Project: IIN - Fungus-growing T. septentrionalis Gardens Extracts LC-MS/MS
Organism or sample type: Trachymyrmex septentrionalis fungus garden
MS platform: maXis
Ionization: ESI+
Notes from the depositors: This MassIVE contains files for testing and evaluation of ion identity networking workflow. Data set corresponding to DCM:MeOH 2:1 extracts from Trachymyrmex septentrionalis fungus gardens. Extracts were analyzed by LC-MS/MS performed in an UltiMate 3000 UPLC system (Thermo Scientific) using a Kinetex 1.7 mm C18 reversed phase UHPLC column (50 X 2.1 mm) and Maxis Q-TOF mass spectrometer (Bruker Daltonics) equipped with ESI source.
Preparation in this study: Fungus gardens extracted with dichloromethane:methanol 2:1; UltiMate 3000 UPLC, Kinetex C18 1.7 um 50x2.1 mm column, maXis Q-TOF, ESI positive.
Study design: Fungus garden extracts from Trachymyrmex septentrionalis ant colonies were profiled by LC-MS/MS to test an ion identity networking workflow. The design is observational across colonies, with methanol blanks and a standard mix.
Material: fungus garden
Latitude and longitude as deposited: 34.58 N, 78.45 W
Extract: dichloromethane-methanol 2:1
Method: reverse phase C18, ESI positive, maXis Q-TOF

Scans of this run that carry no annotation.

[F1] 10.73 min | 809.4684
[123.1173,5.0] / [158.9616,5.9] / [187.1472,5.4] / [408.2421,7.4] / [534.8953,5.3] / [603.4885,5.0] / [724.3455,6.1] / [786.4290,5.5] / [806.9459,6.3] / [809.4658,100.0]

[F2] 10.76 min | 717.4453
[120.9670,19.4] / [148.0249,13.7] / [358.0651,14.3] / [437.2093,35.3] / [438.1822,18.2] / [481.2831,16.4] / [496.3338,15.2] / [621.4888,18.2] / [684.9565,14.7] / [717.4376,100.0]

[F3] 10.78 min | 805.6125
[124.0856,9.3] / [137.1330,8.8] / [146.9822,24.9] / [222.9733,8.1] / [281.0293,11.0] / [412.9888,9.4] / [684.3760,8.4] / [747.4646,10.5] / [803.2258,8.4] / [805.6134,100.0]

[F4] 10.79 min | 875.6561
[165.1644,7.2] / [169.0851,8.4] / [592.2577,7.7] / [593.2808,18.2] / [594.2733,11.0] / [809.4603,13.4] / [871.5418,7.0] / [872.5908,10.7] / [873.5597,7.5] / [875.6579,100.0]

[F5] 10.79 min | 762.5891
[306.1272,10.2] / [332.9487,10.5] / [494.3542,9.7] / [520.3293,9.4] / [539.3417,10.6] / [604.4518,16.9] / [630.4701,11.9] / [650.4686,22.1] / [651.4700,16.7] / [762.5820,100.0]

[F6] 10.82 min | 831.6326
[115.9662,7.9] / [267.0848,12.5] / [285.0937,5.8] / [355.0695,21.5] / [683.4202,6.9] / [775.6029,5.6] / [787.4860,8.9] / [788.4756,7.0] / [828.6308,5.1] / [831.6286,100.0]

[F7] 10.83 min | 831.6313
[159.1331,2.6] / [221.0931,2.8] / [267.0944,3.0] / [355.0746,7.2] / [422.1725,2.3] / [683.4350,5.3] / [684.4637,2.5] / [787.4825,7.2] / [828.6674,2.4] / [831.6331,100.0]

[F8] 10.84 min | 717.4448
[115.9611,29.2] / [179.0261,29.2] / [317.1305,36.9] / [346.7836,34.2] / [375.0013,34.6] / [437.1992,60.4] / [461.2043,54.0] / [462.1947,53.4] / [677.3100,29.2] / [717.4366,100.0]

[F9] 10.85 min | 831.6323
[207.0319,2.2] / [267.0873,3.5] / [273.0281,1.9] / [281.0597,2.1] / [285.0974,3.0] / [477.3041,2.1] / [557.2884,2.7] / [683.4230,4.5] / [830.1267,4.3] / [831.6319,100.0]

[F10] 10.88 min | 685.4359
[201.0296,40.7] / [221.0839,13.2] / [239.0870,12.5] / [269.1156,12.9] / [286.9987,14.6] / [302.2897,20.7] / [314.1349,15.9] / [436.0397,12.1] / [600.9871,13.6] / [685.4404,100.0]

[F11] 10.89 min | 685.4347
[132.9829,16.8] / [201.0355,13.9] / [203.9952,12.6] / [290.1098,12.7] / [343.0219,14.2] / [359.0379,17.1] / [505.3402,38.2] / [536.0012,14.4] / [683.4862,14.2] / [685.4366,100.0]

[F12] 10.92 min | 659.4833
[97.0751,7.1] / [131.0338,7.8] / [287.1919,7.8] / [291.0259,5.4] / [591.4983,100.0] / [592.5015,65.5] / [593.5002,15.1] / [594.5069,5.8] / [644.6716,5.2] / [656.3245,8.2]

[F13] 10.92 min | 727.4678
[158.9718,13.7] / [236.0303,13.5] / [591.4989,100.0] / [593.4952,19.5] / [593.5250,13.9] / [663.0428,14.1] / [685.4321,44.7] / [686.4263,22.7] / [706.1290,22.0] / [706.4742,14.6]

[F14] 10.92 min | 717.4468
[135.1159,18.8] / [147.0518,18.6] / [148.9827,18.2] / [282.2699,14.8] / [313.1623,22.0] / [433.1999,17.0] / [461.2005,46.5] / [531.0634,14.8] / [591.4899,45.5] / [717.4390,100.0]

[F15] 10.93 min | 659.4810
[136.0585,3.7] / [195.0994,4.5] / [264.2584,5.7] / [287.1975,4.5] / [301.1609,3.6] / [377.1171,4.5] / [591.4946,100.0] / [592.4999,41.5] / [593.5025,21.6] / [656.4598,4.1]

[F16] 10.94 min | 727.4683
[113.0584,12.3] / [213.0178,11.5] / [254.0512,13.4] / [271.8999,10.8] / [420.9953,13.4] / [591.4949,100.0] / [592.4904,48.4] / [685.2933,9.8] / [685.4333,58.7] / [724.7586,11.7]

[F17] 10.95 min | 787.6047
[158.9611,13.6] / [170.0321,11.4] / [181.0001,12.8] / [184.0699,41.4] / [205.1241,9.7] / [362.3171,10.0] / [740.4330,17.7] / [785.1422,13.0] / [785.5408,13.5] / [787.6102,100.0]

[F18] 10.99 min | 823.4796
[137.9692,6.3] / [198.9751,7.8] / [343.9512,6.9] / [400.2695,7.5] / [463.0103,7.2] / [688.3571,8.8] / [759.4801,12.3] / [759.5767,6.0] / [820.0460,7.6] / [823.4795,100.0]

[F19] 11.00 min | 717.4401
[265.1949,17.8] / [315.1543,18.0] / [330.2371,19.0] / [437.2113,25.1] / [461.2018,100.0] / [462.2002,29.2] / [462.2377,18.0] / [516.9769,19.8] / [591.4796,18.2] / [717.4396,90.6]

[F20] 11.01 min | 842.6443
[265.0361,11.0] / [279.1547,8.9] / [331.9499,8.2] / [368.9645,8.0] / [477.3438,8.7] / [562.2302,10.2] / [565.2311,21.8] / [566.2512,14.8] / [840.6274,14.6] / [842.6492,100.0]

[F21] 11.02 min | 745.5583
[162.9775,4.8] / [231.0903,4.3] / [371.0897,4.3] / [521.3074,6.8] / [633.4315,20.3] / [633.4846,4.3] / [634.4371,14.7] / [635.4468,6.2] / [743.5773,45.6] / [745.5590,100.0]

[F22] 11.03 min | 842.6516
[115.9635,6.4] / [129.0553,6.7] / [217.0826,6.4] / [409.1789,6.5] / [503.2476,6.9] / [565.2581,6.7] / [730.5255,22.1] / [731.5260,8.0] / [840.6301,17.1] / [842.6443,100.0]

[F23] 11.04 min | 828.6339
[216.9201,9.7] / [226.9466,12.3] / [321.1810,10.1] / [391.2390,8.3] / [391.2849,39.0] / [575.4324,17.1] / [773.0389,7.6] / [824.4800,7.8] / [825.5025,14.6] / [828.6299,100.0]

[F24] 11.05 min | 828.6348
[207.1325,16.2] / [222.1622,14.2] / [223.1605,14.2] / [391.2839,68.3] / [392.2613,9.6] / [575.4230,11.7] / [748.9584,9.6] / [824.4799,20.4] / [826.3732,10.9] / [828.6353,100.0]

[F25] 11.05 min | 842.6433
[226.9515,5.8] / [265.0289,7.6] / [323.9768,5.2] / [581.2733,5.6] / [600.3868,5.1] / [781.1935,5.5] / [801.5093,5.6] / [838.5415,5.4] / [840.6396,17.5] / [842.6494,100.0]

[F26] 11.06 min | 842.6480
[106.9692,8.2] / [168.0019,9.6] / [506.2745,8.6] / [618.3051,7.9] / [618.4013,9.5] / [730.5229,15.8] / [731.5334,7.6] / [732.5600,7.7] / [840.6406,14.1] / [842.6555,100.0]

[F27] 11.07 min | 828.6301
[145.0844,12.3] / [226.9614,22.5] / [271.1546,12.4] / [279.1597,12.2] / [391.2788,39.7] / [392.2354,12.2] / [392.2824,16.6] / [575.4095,17.3] / [824.4897,20.0] / [828.6354,100.0]

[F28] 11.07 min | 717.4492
[135.0067,25.4] / [433.3037,17.0] / [437.2055,24.4] / [438.2164,19.0] / [461.2155,21.7] / [462.2003,19.3] / [591.5017,25.6] / [606.4569,19.5] / [715.4609,14.4] / [717.4445,100.0]

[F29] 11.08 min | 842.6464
[197.0776,5.6] / [295.1632,6.4] / [519.1927,5.5] / [561.0320,6.0] / [562.8658,7.0] / [598.3890,7.3] / [731.5448,5.3] / [819.5596,6.1] / [840.6310,28.4] / [842.6438,100.0]

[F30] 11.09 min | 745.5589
[500.9998,5.1] / [521.2988,13.5] / [522.3198,9.5] / [551.4908,6.8] / [633.4370,27.1] / [634.4272,11.1] / [635.4403,8.3] / [636.4478,7.8] / [743.5839,17.7] / [745.5562,100.0]

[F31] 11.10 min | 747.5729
[195.0071,7.0] / [521.3007,9.8] / [633.4279,13.0] / [635.4402,27.3] / [706.4787,4.5] / [724.8060,4.1] / [743.5800,4.4] / [744.5771,5.8] / [745.5555,43.0] / [747.5690,100.0]

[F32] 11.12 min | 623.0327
[287.9540,15.2] / [331.9462,14.1] / [393.9662,14.8] / [415.9719,13.9] / [455.9893,17.5] / [475.9932,18.2] / [477.9866,19.5] / [540.0089,80.8] / [558.0195,40.2] / [623.0288,100.0]

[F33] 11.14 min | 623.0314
[331.9632,15.2] / [351.9582,17.0] / [413.9807,18.4] / [455.9911,17.9] / [475.9899,31.2] / [477.9911,27.1] / [540.0081,93.5] / [541.0095,17.0] / [558.0167,38.0] / [623.0281,100.0]

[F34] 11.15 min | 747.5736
[140.8969,5.0] / [305.1786,5.1] / [523.3313,5.4] / [524.3209,5.8] / [524.3382,6.2] / [634.4335,7.0] / [635.4512,31.8] / [636.4515,4.7] / [745.5566,12.1] / [747.5720,100.0]

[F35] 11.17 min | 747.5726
[333.8555,10.6] / [335.1016,11.3] / [380.0121,11.7] / [573.0504,9.6] / [633.4297,40.4] / [635.4548,28.3] / [706.4807,9.1] / [745.4706,9.3] / [745.5539,100.0] / [747.5721,89.6]

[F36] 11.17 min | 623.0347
[331.9605,20.5] / [393.9646,21.0] / [413.9857,25.9] / [475.9803,20.6] / [477.9915,28.7] / [540.0058,98.4] / [541.0073,17.0] / [558.0235,41.9] / [559.0186,18.1] / [623.0344,100.0]

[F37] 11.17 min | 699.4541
[190.9695,10.3] / [226.9560,14.0] / [338.2694,8.7] / [345.1296,8.2] / [423.1170,8.6] / [435.2342,12.3] / [561.3448,13.3] / [576.4839,9.7] / [696.4673,11.2] / [699.4446,100.0]

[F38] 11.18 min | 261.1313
[168.9843,12.1] / [212.8743,3.7] / [227.1407,10.4] / [233.1207,5.8] / [233.9025,4.2] / [261.1319,100.0]

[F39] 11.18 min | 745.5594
[241.0618,8.2] / [403.9474,7.0] / [521.3062,18.5] / [633.4376,51.3] / [634.4478,20.2] / [635.4371,10.2] / [743.4608,13.5] / [743.5266,7.2] / [743.6170,9.9] / [745.5532,100.0]

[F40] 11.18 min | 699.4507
[209.0170,10.5] / [266.9699,10.2] / [496.3342,10.6] / [576.5057,12.2] / [578.5228,11.1] / [598.4983,9.0] / [675.9459,20.0] / [696.0701,8.9] / [697.3253,10.8] / [699.4468,100.0]

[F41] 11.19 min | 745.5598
[124.0875,5.2] / [195.0042,11.8] / [246.0824,5.2] / [521.3101,10.5] / [523.3126,6.2] / [633.4290,13.3] / [634.4360,9.6] / [635.4536,18.0] / [743.5742,7.1] / [745.5596,100.0]

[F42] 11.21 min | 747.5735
[109.0888,4.1] / [393.2539,3.2] / [523.3237,3.5] / [633.4319,13.5] / [634.4379,8.5] / [635.4493,10.8] / [636.4498,9.3] / [725.8583,3.1] / [745.5596,26.2] / [747.5765,100.0]

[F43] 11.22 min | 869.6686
[115.9624,14.8] / [200.9524,14.6] / [396.2939,15.0] / [409.2055,13.6] / [425.0982,14.6] / [480.9966,14.8] / [714.6526,20.4] / [728.9947,13.8] / [785.5120,13.8] / [869.6658,100.0]

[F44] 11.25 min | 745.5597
[108.0051,3.4] / [195.0126,3.8] / [409.1768,9.2] / [437.0320,2.9] / [521.3167,14.8] / [524.3177,2.9] / [633.4310,20.4] / [634.4291,9.9] / [635.4446,12.7] / [745.5558,100.0]

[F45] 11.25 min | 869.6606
[227.0449,12.7] / [283.0173,13.4] / [287.1322,13.1] / [465.3390,16.1] / [583.2194,14.1] / [607.1651,14.7] / [705.0522,15.7] / [866.0786,21.1] / [866.7364,16.6] / [869.6689,100.0]

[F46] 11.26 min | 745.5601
[182.0898,5.6] / [195.0040,6.7] / [248.9803,5.5] / [453.0763,5.6] / [521.3073,19.1] / [633.4314,33.4] / [634.4247,16.9] / [724.6413,5.6] / [743.4525,9.7] / [745.5519,100.0]

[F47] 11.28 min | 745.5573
[95.0868,10.9] / [521.3157,11.3] / [582.3713,7.6] / [633.4375,14.9] / [634.4451,16.9] / [635.4382,8.6] / [639.1281,11.2] / [743.5128,12.0] / [743.6017,9.0] / [745.5568,100.0]

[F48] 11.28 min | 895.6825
[217.1037,6.1] / [430.9045,6.5] / [541.2059,6.4] / [544.9388,6.4] / [593.0306,6.0] / [605.0359,7.7] / [623.0184,6.2] / [872.9601,8.1] / [892.8337,6.1] / [895.6743,100.0]

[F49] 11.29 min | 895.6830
[198.0981,5.6] / [237.9325,5.4] / [309.2829,6.3] / [354.9682,5.2] / [500.9901,5.6] / [525.8994,5.5] / [727.0010,5.7] / [892.7263,5.9] / [893.6191,5.3] / [895.6855,100.0]

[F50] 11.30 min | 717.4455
[325.2137,15.6] / [461.2014,100.0] / [463.1972,10.7] / [496.8291,11.3] / [646.0159,12.9] / [675.4500,13.5] / [681.0406,11.7] / [714.4653,31.6] / [714.6534,10.8] / [717.4402,63.3]

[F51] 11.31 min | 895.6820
[148.0963,10.0] / [204.9960,10.2] / [287.1523,8.1] / [350.0369,8.1] / [387.0047,10.6] / [444.0511,8.1] / [757.0100,9.1] / [779.9445,8.1] / [812.9612,8.1] / [895.6938,100.0]

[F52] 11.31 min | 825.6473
[135.0893,10.1] / [148.9515,9.2] / [175.1493,8.8] / [186.0006,12.4] / [349.9147,8.1] / [687.5394,13.7] / [760.4756,8.5] / [823.4106,10.6] / [823.4623,10.8] / [825.6437,100.0]

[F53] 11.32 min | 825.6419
[213.0199,7.6] / [218.0294,6.6] / [305.1631,5.6] / [443.0024,5.9] / [443.3806,7.2] / [726.1556,6.9] / [755.5277,6.2] / [823.4252,5.5] / [823.4888,11.3] / [825.6400,100.0]

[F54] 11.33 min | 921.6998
[226.9586,12.3] / [278.2173,7.5] / [309.2718,6.3] / [310.2915,10.9] / [402.1313,6.2] / [472.3449,6.8] / [617.2518,6.3] / [881.1036,7.5] / [920.0504,6.7] / [921.7059,100.0]

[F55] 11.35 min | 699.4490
[158.9926,11.8] / [191.1627,12.2] / [221.9711,11.5] / [366.9874,11.5] / [440.2378,8.8] / [575.5112,8.9] / [576.5189,18.0] / [599.5015,10.1] / [697.3380,16.4] / [699.4449,100.0]

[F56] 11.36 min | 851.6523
[112.0742,4.4] / [135.1194,5.8] / [276.9975,4.4] / [345.1956,4.1] / [363.9886,4.9] / [714.4712,5.4] / [739.4216,7.2] / [847.6694,7.5] / [849.7766,5.5] / [851.6580,100.0]

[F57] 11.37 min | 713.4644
[158.9613,16.4] / [177.1264,16.2] / [219.1718,16.0] / [224.9917,15.1] / [265.0948,17.0] / [275.1389,16.4] / [301.1453,20.4] / [437.2037,16.2] / [711.6682,17.0] / [713.4660,100.0]

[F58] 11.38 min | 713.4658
[139.0056,20.1] / [245.0861,17.3] / [263.0945,11.7] / [392.9457,16.1] / [436.3860,11.7] / [523.4857,14.2] / [680.0316,11.7] / [711.2775,19.4] / [711.5867,12.2] / [713.4609,100.0]

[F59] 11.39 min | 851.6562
[158.9636,6.4] / [189.0627,3.3] / [284.2701,3.3] / [465.3331,3.3] / [739.4147,4.3] / [767.4681,4.2] / [811.0269,3.0] / [849.7782,4.5] / [850.1069,4.0] / [851.6560,100.0]

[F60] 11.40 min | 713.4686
[153.9755,8.9] / [187.0958,10.3] / [233.1812,13.7] / [271.0632,13.5] / [302.1606,9.6] / [309.2044,8.5] / [310.0882,12.7] / [645.5410,12.1] / [711.5414,13.5] / [713.4662,100.0]
